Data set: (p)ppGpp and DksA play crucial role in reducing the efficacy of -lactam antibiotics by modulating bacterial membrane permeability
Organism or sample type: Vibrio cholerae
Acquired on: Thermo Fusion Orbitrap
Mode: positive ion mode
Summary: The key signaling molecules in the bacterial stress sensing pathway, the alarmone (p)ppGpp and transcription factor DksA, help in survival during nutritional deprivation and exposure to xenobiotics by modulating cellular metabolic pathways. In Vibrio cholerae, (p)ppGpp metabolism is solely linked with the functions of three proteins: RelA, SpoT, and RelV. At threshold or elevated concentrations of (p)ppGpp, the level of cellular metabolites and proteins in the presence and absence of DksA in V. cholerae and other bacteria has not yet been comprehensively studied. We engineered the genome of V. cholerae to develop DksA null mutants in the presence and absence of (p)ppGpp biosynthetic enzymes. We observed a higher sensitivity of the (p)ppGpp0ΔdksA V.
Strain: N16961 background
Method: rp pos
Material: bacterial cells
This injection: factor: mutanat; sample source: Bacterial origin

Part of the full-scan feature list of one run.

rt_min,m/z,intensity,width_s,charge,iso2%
0.66,305.0009,2.5e4,7,-,-
0.69,90.0551,2.1e4,7,-,-
0.69,195.0029,1.4e4,7,-,-
0.72,449.1151,2.7e4,7,-,-
0.72,277.2486,1.2e4,16,-,-
0.75,589.0444,1.2e4,12,-,-
0.75,113.0234,8.1e3,14,-,-
0.75,187.0002,8.0e3,21,-,-
0.78,405.0096,2.9e4,11,-,-
0.78,115.0370,2.6e4,5,-,-
0.78,404.0256,2.6e4,7,-,-
0.78,207.0975,2.3e4,9,-,-
0.78,244.0792,1.7e4,7,-,-
0.78,652.0529,1.5e4,12,-,-
0.78,141.0908,8.3e3,12,-,-
0.78,117.0547,5.4e3,16,-,-
0.78,193.1221,5.2e3,16,-,-
0.81,70.0653,2.6e4,7,-,-
0.81,261.0371,2.3e4,7,-,-
0.81,163.0602,1.2e4,9,-,-
0.81,206.1023,9.8e3,9,-,-
0.81,138.0550,6.6e3,11,-,-
0.81,119.0704,6.3e3,216,-,-
0.81,191.1027,5.7e3,7,-,-
0.81,146.0812,5.4e3,291,-,-
0.84,427.0762,2.8e4,7,-,-
0.84,127.0391,2.6e4,9,-,-
0.84,219.0976,2.4e4,5,-,-
0.84,145.0496,2.3e4,9,-,-
0.84,245.1132,1.7e4,5,-,-
0.84,97.0285,1.6e4,11,-,-
0.84,119.0162,1.5e4,5,-,-
0.84,292.1027,1.5e4,7,-,-
0.84,423.0641,1.4e4,7,-,-
0.84,85.0285,1.3e4,12,-,-
0.84,346.0411,1.3e4,7,-,-
0.84,291.1187,1.3e4,9,-,-
0.84,690.2146,1.2e4,7,-,-
0.84,136.0427,9.0e3,7,-,-
0.84,159.0636,7.3e3,12,-,-
0.84,201.1849,5.3e3,12,-,-
0.84,526.9539,5.2e3,32,-,-
0.87,194.1176,1.6e4,32,-,-
0.87,130.9650,8.9e3,12,-,-
0.87,477.1462,5.5e3,34,-,-
0.90,217.0319,1.9e4,11,-,-
0.90,604.0428,1.4e4,11,-,-
0.90,174.0873,1.2e4,19,-,-
0.90,450.0187,1.0e4,18,-,-
0.90,255.1721,6.3e3,7,-,-
0.90,404.1275,5.7e3,34,-,-
0.90,155.0703,3.3e3,11,-,-
0.93,148.9757,2.7e4,12,-,-
0.93,178.9927,2.1e4,11,-,-
0.93,322.9928,1.6e4,62,-,-
0.93,125.0389,1.5e4,32,-,-
0.93,225.2213,1.0e4,262,-,-
0.93,306.9973,1.0e4,7,-,-
0.93,362.9853,9.1e3,67,-,-
0.93,203.0037,8.1e3,9,-,-
0.93,115.0390,5.8e3,55,-,-
0.93,235.1540,5.2e3,11,-,-
0.93,201.1121,4.6e3,12,-,-
0.93,187.0965,3.5e3,11,-,-
0.93,118.0945,3.2e3,18,-,-
0.96,218.9813,2.7e4,11,-,-
0.96,204.9923,1.1e4,7,-,-
0.96,293.0085,1.0e4,7,-,-
0.96,234.9536,9.5e3,9,-,-
0.96,203.1642,5.9e3,156,-,-
0.96,598.0255,5.5e3,11,-,-
0.96,123.0441,5.2e3,37,-,-
0.96,165.1387,5.1e3,21,-,-
0.96,103.0391,4.4e3,14,-,-
0.96,251.2370,4.2e3,11,-,-
0.96,86.1047,3.8e3,11,-,-
0.99,403.1276,2.1e4,50,-,-
0.99,341.0034,1.5e4,53,-,-
0.99,215.0163,1.0e4,9,-,-
0.99,233.9458,9.5e3,7,-,-
0.99,126.0550,5.6e3,23,-,-
0.99,235.2462,4.6e3,9,-,-
0.99,375.1015,4.5e3,25,-,-
1.02,347.0252,2.6e4,18,-,-
1.02,181.0286,5.6e3,71,-,-
1.02,225.1848,5.5e3,19,-,-
1.02,221.1133,5.2e3,9,-,-
1.02,100.0394,4.9e3,12,-,-
1.02,218.1024,3.9e3,11,-,-
1.02,141.0139,3.8e3,35,-,-
1.02,131.1067,3.8e3,23,-,-
1.02,121.0166,3.3e3,14,-,-
1.05,240.9876,2.1e4,7,-,-
1.05,245.1132,1.6e4,9,-,-
1.05,159.0310,1.3e4,9,-,-
1.05,141.0910,1.2e4,18,-,-
1.05,189.0734,9.8e3,12,-,-
1.05,122.0682,8.8e3,202,-,-
1.05,165.0067,8.2e3,9,-,-
1.05,209.9644,8.1e3,7,-,-
